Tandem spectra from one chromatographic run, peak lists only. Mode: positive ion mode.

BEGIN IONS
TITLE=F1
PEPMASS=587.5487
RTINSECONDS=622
90.980 92
96.927 85
179.177 78
193.087 90
231.955 92
266.900 82
338.107 98
441.307 115
585.475 82
587.548 999
END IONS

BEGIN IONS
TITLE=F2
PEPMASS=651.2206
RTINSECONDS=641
107.970 159
161.035 170
195.097 154
216.006 170
258.232 175
337.106 999
338.111 213
497.292 145
511.323 204
512.317 229
END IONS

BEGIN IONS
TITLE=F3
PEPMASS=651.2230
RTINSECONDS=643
207.130 146
216.929 148
241.112 135
311.297 158
323.158 186
337.105 999
338.105 186
378.339 135
511.312 182
576.602 148
END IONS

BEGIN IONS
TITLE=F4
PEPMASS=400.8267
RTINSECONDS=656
80.954 155
195.003 147
196.112 149
216.918 204
233.022 142
243.071 206
284.251 155
311.293 204
399.208 385
399.309 999
END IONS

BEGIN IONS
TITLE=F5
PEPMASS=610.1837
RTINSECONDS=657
221.085 551
268.982 274
285.010 594
286.010 247
299.067 395
344.980 314
355.072 999
356.072 491
357.069 473
418.997 344
END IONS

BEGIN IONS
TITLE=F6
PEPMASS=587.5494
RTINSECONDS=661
130.159 130
162.994 171
176.064 152
216.924 196
247.104 130
254.829 126
455.270 130
526.319 145
585.336 179
587.545 999
END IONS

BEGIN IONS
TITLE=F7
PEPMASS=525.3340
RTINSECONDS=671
85.102 206
87.908 153
176.066 149
219.105 213
221.119 145
241.065 168
270.314 149
522.598 999
523.600 757
525.333 240
END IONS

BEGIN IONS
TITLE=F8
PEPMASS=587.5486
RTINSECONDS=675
133.012 135
135.004 126
206.887 135
256.816 130
301.118 132
337.119 128
418.252 149
525.242 141
527.486 128
587.546 999
END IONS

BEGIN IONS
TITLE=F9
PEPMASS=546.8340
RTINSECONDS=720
176.064 405
216.922 999
218.922 568
223.958 411
294.890 424
337.102 470
339.201 411
349.920 418
396.204 438
489.162 431
END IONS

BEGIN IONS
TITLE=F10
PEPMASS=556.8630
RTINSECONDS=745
113.099 683
153.092 894
189.051 852
216.926 873
218.925 768
226.953 999
255.001 725
291.874 862
353.914 747
384.361 704
END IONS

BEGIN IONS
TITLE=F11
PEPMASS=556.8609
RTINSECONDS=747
90.977 785
117.960 311
161.018 297
180.070 311
216.922 585
218.916 530
226.951 999
233.025 404
314.732 311
398.225 302
END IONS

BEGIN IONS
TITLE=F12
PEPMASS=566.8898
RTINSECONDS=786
89.062 141
90.978 206
158.967 899
226.954 999
228.953 137
230.987 139
243.937 160
302.222 137
310.331 145
311.316 158
END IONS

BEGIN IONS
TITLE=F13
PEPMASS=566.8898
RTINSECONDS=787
90.979 282
158.966 388
226.953 999
239.995 89
242.923 106
250.057 109
288.092 101
311.323 86
363.956 86
494.168 100
END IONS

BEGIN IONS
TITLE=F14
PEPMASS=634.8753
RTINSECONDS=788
90.975 108
158.965 203
216.921 83
226.951 999
235.011 86
238.930 80
285.244 95
294.146 83
294.947 87
362.923 127
END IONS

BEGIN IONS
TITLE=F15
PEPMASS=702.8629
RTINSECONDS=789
155.965 138
158.968 164
216.926 316
226.954 999
267.046 157
294.942 338
352.893 145
362.928 340
430.918 216
517.366 150
END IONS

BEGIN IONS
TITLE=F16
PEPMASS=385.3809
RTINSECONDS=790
85.104 111
96.046 111
136.088 128
151.121 103
166.059 106
184.066 110
238.105 110
261.125 108
324.327 999
325.334 160
END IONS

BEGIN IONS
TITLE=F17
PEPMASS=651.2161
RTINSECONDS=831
255.982 92
294.364 98
335.873 126
337.107 999
337.193 100
338.111 300
432.969 143
452.754 100
483.497 107
498.800 102
END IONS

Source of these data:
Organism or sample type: Porites
Acquired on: maXis
Study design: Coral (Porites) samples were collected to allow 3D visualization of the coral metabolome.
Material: coral tissue
Project: 3D Coral Metabolomics
